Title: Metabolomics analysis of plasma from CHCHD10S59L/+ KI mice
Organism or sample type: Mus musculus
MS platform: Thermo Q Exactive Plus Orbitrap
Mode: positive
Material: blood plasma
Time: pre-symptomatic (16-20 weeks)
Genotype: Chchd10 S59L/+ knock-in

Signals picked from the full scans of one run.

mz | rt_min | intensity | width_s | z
88.040 | 8.96 | 1.1e6 | 2 | -
158.922 | 8.97 | 4.4e5 | 19 | -
142.948 | 8.97 | 8.5e5 | 26 | -
186.113 | 8.98 | 1.0e6 | 4 | 1
262.908 | 8.98 | 7.0e5 | 16 | -
278.882 | 8.98 | 5.9e5 | 16 | -
398.841 | 8.98 | 5.2e5 | 3 | -
382.867 | 8.98 | 3.7e5 | 2 | -
203.140 | 8.99 | 1.7e6 | 4 | 1
88.040 | 8.99 | 1.6e6 | 4 | 1
60.045 | 9.00 | 2.0e6 | 6 | -
608.394 | 9.00 | 1.7e6 | 6 | 1
61.041 | 9.00 | 5.5e5 | 4 | -
312.112 | 9.00 | 3.8e5 | 29 | 1
294.155 | 9.00 | 3.8e5 | 18 | -
706.431 | 9.00 | 3.7e5 | 21 | -
262.129 | 9.01 | 8.1e5 | 16 | -
692.416 | 9.02 | 5.5e5 | 6 | -
235.093 | 9.03 | 1.9e6 | 14 | 1
280.140 | 9.03 | 8.1e5 | 18 | -
173.093 | 9.03 | 1.1e6 | 4 | -
282.119 | 9.03 | 8.9e5 | 27 | -
803.558 | 9.03 | 6.2e5 | 4 | 1
112.076 | 9.03 | 5.8e5 | 11 | -
638.441 | 9.04 | 1.8e6 | 4 | 1
263.103 | 9.04 | 1.4e6 | 7 | -
345.223 | 9.04 | 3.8e5 | 3 | -
155.082 | 9.04 | 3.7e5 | 4 | -
344.219 | 9.06 | 2.0e6 | 4 | -
264.108 | 9.06 | 8.4e5 | 25 | -
624.389 | 9.06 | 2.4e6 | 3 | 1
112.076 | 9.06 | 5.5e5 | 1 | -
216.073 | 9.07 | 1.7e6 | 4 | 1
238.055 | 9.07 | 4.2e5 | 4 | -
157.098 | 9.08 | 2.5e6 | 4 | 1
74.061 | 9.09 | 6.0e5 | 8 | -
120.066 | 9.10 | 7.2e5 | 11 | -
86.061 | 9.12 | 1.7e6 | 6 | 1
247.058 | 9.12 | 4.2e5 | 4 | -
608.467 | 9.13 | 1.9e6 | 3 | 1
